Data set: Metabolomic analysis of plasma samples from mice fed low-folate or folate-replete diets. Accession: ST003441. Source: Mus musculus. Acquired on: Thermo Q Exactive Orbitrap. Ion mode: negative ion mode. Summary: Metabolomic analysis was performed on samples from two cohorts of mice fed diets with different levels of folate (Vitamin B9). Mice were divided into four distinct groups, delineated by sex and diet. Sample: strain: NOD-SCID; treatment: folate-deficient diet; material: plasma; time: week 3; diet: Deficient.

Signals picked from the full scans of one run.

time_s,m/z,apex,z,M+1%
611,154.948,1.1e6,-,-
612,224.024,2.7e6,1,6
612,173.010,1.0e6,1,7
612,229.012,8.7e5,1,6
614,76.970,5.9e5,-,-
616,172.958,3.4e6,-,-
616,154.948,1.8e6,-,-
616,232.925,9.6e5,-,-
619,94.981,4.9e6,-,-
619,274.105,3.6e6,1,11
619,129.020,7.5e5,-,-
621,87.009,5.8e5,-,-
622,147.030,4.6e6,-,-
622,303.132,6.0e5,1,13
625,175.025,6.7e5,1,6
625,222.008,5.1e5,1,6
626,117.020,3.4e6,1,4
631,94.981,4.8e6,-,-
632,129.020,2.1e6,1,5
632,87.009,1.1e6,-,-
633,191.020,2.4e6,1,7
635,101.025,4.2e6,-,-
637,146.018,7.0e5,-,-
638,260.999,6.1e5,1,6
639,239.017,2.6e6,1,6
639,247.031,1.4e6,-,-
643,145.015,1.8e7,1,6
643,101.025,8.8e6,1,4
645,274.141,5.2e5,1,12
646,78.959,9.7e5,-,-
647,234.914,6.0e5,-,-
647,229.012,5.7e5,1,5
649,298.024,6.9e5,1,10
650,96.970,9.4e6,-,-
651,254.914,2.3e6,-,-
651,236.903,1.6e6,-,-
651,394.847,5.2e5,1,9
653,96.970,1.2e7,-,-
653,194.947,6.3e6,-,-
653,176.936,5.0e6,-,-
653,78.959,2.4e6,-,-
653,334.880,2.2e6,-,-
653,292.924,1.2e6,-,-
653,414.847,1.1e6,1,6
653,314.906,1.1e6,-,-
653,512.824,7.6e5,1,5
653,158.926,5.3e5,-,-
654,216.929,9.0e5,-,-
654,412.883,5.1e5,-,-
657,134.018,8.5e5,-,-
657,91.022,5.3e5,-,-
662,133.014,2.8e7,-,-
662,115.004,2.6e6,1,5
662,275.022,6.1e5,1,9
671,314.881,1.1e6,-,-
672,174.947,2.0e6,-,-
675,234.914,1.4e6,-,-
675,252.925,9.3e5,-,-
675,312.892,8.5e5,-,-
678,94.981,4.0e6,-,-
679,135.030,1.0e7,1,5
682,207.015,2.0e6,1,8
683,135.030,1.1e7,1,5
683,388.967,6.0e5,1,14
686,166.055,1.1e6,-,-
690,259.023,7.5e5,1,6
691,166.055,1.1e6,-,-
694,425.082,6.2e6,1,15
694,428.086,6.5e5,1,39
697,184.986,5.7e5,-,-
698,172.958,7.9e5,-,-
699,368.060,2.4e6,1,11
699,174.947,1.1e6,-,-
699,149.009,8.2e5,-,-
701,133.015,7.2e5,-,-
702,166.055,1.2e6,-,-
702,274.141,1.0e6,1,12
705,149.009,1.4e7,1,4
708,330.961,7.2e5,1,12
709,149.009,1.6e7,1,5
709,252.983,1.4e6,1,2
713,154.948,5.2e5,-,-
716,172.958,1.2e6,-,-
717,230.997,1.2e7,1,9
717,166.055,1.2e6,-,-
720,199.970,6.1e6,1,3
720,205.036,7.3e5,1,8
720,154.948,6.3e5,-,-
721,94.981,4.0e6,-,-
723,611.149,1.4e6,1,25
724,617.156,1.1e6,1,21
726,88.988,1.3e6,-,-
727,94.981,3.8e6,-,-
730,88.988,2.1e6,1,2
730,288.950,1.4e6,-,-
730,210.973,5.3e5,-,-
733,351.058,2.2e6,1,12
733,96.960,1.9e6,-,-
734,348.904,5.6e5,-,-
735,252.915,1.6e6,-,-
